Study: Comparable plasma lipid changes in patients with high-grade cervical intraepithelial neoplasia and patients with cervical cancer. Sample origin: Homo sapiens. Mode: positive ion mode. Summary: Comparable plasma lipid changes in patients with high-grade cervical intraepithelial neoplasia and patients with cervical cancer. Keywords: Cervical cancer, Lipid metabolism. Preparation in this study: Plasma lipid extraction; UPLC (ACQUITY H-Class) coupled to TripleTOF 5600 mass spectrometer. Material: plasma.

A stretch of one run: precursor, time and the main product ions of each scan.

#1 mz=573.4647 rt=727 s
573.457 = 100%, 573.467 = 90%, 59.062 = 16%, 556.432 = 5%, 58.911 = 2%

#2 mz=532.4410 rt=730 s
515.396 = 100%, 515.405 = 89%, 515.424 = 84%, 532.438 = 84%, 515.415 = 72%, 532.445 = 55%, 515.431 = 40%, 329.218 = 28%
329.207 = 16%, 514.450 = 8%

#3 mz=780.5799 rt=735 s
780.588 = 100%, 780.576 = 77%, 639.547 = 9%, 192.117 = 4%

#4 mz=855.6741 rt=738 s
855.671 = 100%, 855.680 = 93%, 797.626 = 83%, 797.614 = 69%, 797.642 = 58%, 797.598 = 45%, 796.609 = 14%

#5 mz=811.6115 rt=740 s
811.605 = 100%, 811.621 = 82%, 811.613 = 81%, 753.576 = 14%, 753.549 = 11%, 797.610 = 11%

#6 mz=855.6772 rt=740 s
855.667 = 100%, 797.630 = 99%, 855.684 = 87%, 797.618 = 75%, 797.638 = 69%, 797.607 = 55%, 797.599 = 34%, 797.658 = 24%

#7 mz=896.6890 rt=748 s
838.612 = 100%, 896.690 = 75%, 896.677 = 71%, 838.632 = 61%, 838.640 = 58%, 896.698 = 52%, 838.600 = 35%, 838.665 = 19%

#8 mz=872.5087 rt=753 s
872.512 = 100%, 774.528 = 10%, 814.631 = 10%

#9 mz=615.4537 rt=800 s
615.450 = 100%, 615.460 = 75%, 606.965 = 41%, 607.446 = 16%

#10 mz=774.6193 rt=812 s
774.620 = 100%, 128.964 = 4%

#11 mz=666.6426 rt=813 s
666.634 = 100%, 666.641 = 60%, 666.648 = 60%, 311.298 = 6%, 59.061 = 3%

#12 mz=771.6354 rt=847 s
771.625 = 100%, 771.637 = 89%, 630.628 = 9%, 630.610 = 7%, 630.621 = 7%, 630.596 = 4%, 753.626 = 4%, 629.833 = 2%

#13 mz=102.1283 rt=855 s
102.129 = 100%, 60.050 = 5%, 60.084 = 5%, 74.098 = 2%, 74.095 = 1%, 58.069 = 1%

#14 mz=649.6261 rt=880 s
631.611 = 100%, 649.630 = 96%, 631.600 = 93%, 631.618 = 87%, 649.620 = 86%, 631.632 = 62%, 631.593 = 62%, 631.639 = 56%
631.654 = 22%

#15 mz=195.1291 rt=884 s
195.129 = 100%, 89.061 = 30%, 133.086 = 30%, 89.057 = 20%, 135.960 = 20%, 154.121 = 20%, 157.025 = 20%, 157.036 = 20%
163.036 = 20%

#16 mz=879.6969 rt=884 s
879.689 = 100%, 879.710 = 66%, 320.901 = 6%

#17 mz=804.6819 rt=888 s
804.690 = 100%, 804.669 = 85%, 804.677 = 76%, 804.661 = 75%, 804.702 = 71%, 804.722 = 38%, 804.553 = 28%, 804.497 = 19%
804.597 = 19%, 804.485 = 14%, 804.525 = 14%, 804.577 = 14%, 804.613 = 14%, 804.633 = 14%, 804.794 = 9%, 804.926 = 9%

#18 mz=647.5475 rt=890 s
647.549 = 100%, 59.061 = 4%

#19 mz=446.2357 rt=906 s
446.236 = 100%, 446.230 = 61%, 59.065 = 17%, 430.092 = 17%, 59.061 = 11%, 60.068 = 11%, 405.219 = 11%, 59.055 = 5%

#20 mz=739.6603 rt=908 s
739.659 = 100%, 739.671 = 69%, 681.601 = 8%, 722.476 = 8%

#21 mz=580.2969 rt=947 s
301.146 = 100%, 302.145 = 100%, 580.303 = 100%, 301.141 = 85%, 580.297 = 85%, 580.290 = 79%, 301.134 = 58%, 302.152 = 58%
301.156 = 31%, 302.130 = 31%

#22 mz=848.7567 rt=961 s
848.760 = 100%, 848.772 = 96%, 848.784 = 87%, 848.747 = 70%, 848.735 = 48%, 848.805 = 39%, 848.513 = 35%, 848.496 = 26%
848.529 = 22%, 848.480 = 17%, 848.587 = 17%, 848.702 = 17%, 848.830 = 17%, 848.871 = 13%, 849.031 = 13%

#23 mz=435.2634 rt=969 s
435.261 = 100%, 435.267 = 66%, 179.028 = 17%, 179.022 = 11%, 59.065 = 9%, 377.115 = 9%, 377.219 = 9%

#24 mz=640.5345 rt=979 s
640.533 = 100%, 640.544 = 61%, 623.558 = 10%

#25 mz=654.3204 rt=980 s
654.320 = 100%, 654.327 = 100%, 637.308 = 91%, 637.297 = 82%, 637.315 = 82%, 637.290 = 64%, 596.176 = 18%

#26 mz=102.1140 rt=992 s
60.048 = 100%, 60.084 = 87%, 74.099 = 40%, 74.101 = 38%, 58.069 = 25%, 72.084 = 10%

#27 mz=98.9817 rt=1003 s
98.978 = 100%, 98.982 = 58%, 98.985 = 35%, 54.986 = 25%, 54.994 = 22%, 58.068 = 14%, 57.076 = 7%

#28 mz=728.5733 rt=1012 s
728.581 = 100%, 728.592 = 61%, 728.573 = 43%, 728.611 = 36%, 728.550 = 25%, 728.604 = 22%, 728.977 = 14%, 728.443 = 10%
728.470 = 10%, 728.630 = 10%, 728.913 = 10%, 728.348 = 7%, 728.523 = 7%, 728.535 = 7%, 728.794 = 7%, 728.672 = 3%

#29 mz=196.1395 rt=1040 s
196.143 = 100%, 196.139 = 50%, 154.095 = 39%, 154.091 = 16%, 112.050 = 11%, 121.966 = 11%, 136.086 = 11%

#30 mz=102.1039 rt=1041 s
60.048 = 100%, 60.084 = 60%, 74.100 = 43%, 58.067 = 21%

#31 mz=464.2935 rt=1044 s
464.289 = 100%, 447.119 = 94%, 447.113 = 76%, 464.296 = 76%, 447.128 = 70%, 447.104 = 59%, 447.134 = 53%, 431.091 = 30%

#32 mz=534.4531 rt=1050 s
517.417 = 100%, 517.423 = 63%, 534.453 = 63%, 517.407 = 57%, 517.388 = 37%, 517.433 = 31%, 331.216 = 26%, 413.256 = 13%
471.312 = 13%

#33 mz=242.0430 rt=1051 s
242.045 = 100%, 242.041 = 60%, 182.021 = 55%, 182.031 = 32%, 181.973 = 20%, 140.995 = 16%, 182.015 = 16%, 183.990 = 16%
183.999 = 16%, 140.000 = 12%

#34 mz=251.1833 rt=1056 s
251.180 = 100%, 251.184 = 85%, 98.982 = 21%, 174.994 = 21%

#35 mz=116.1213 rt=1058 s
74.099 = 100%, 72.083 = 5%

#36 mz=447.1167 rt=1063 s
447.111 = 100%, 149.021 = 55%

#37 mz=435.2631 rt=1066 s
435.258 = 100%, 435.264 = 80%, 179.026 = 20%, 352.984 = 10%, 374.936 = 10%, 377.222 = 10%

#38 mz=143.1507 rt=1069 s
143.154 = 100%, 143.150 = 84%, 101.105 = 16%, 102.088 = 16%, 59.064 = 10%, 59.069 = 10%, 60.087 = 10%, 82.994 = 10%
84.080 = 10%, 114.979 = 10%

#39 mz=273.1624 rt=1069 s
273.162 = 100%, 215.004 = 32%, 214.996 = 23%, 59.064 = 9%, 187.994 = 9%, 215.137 = 9%

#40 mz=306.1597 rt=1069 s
306.162 = 100%, 220.913 = 7%, 220.997 = 7%, 289.226 = 7%, 59.060 = 3%
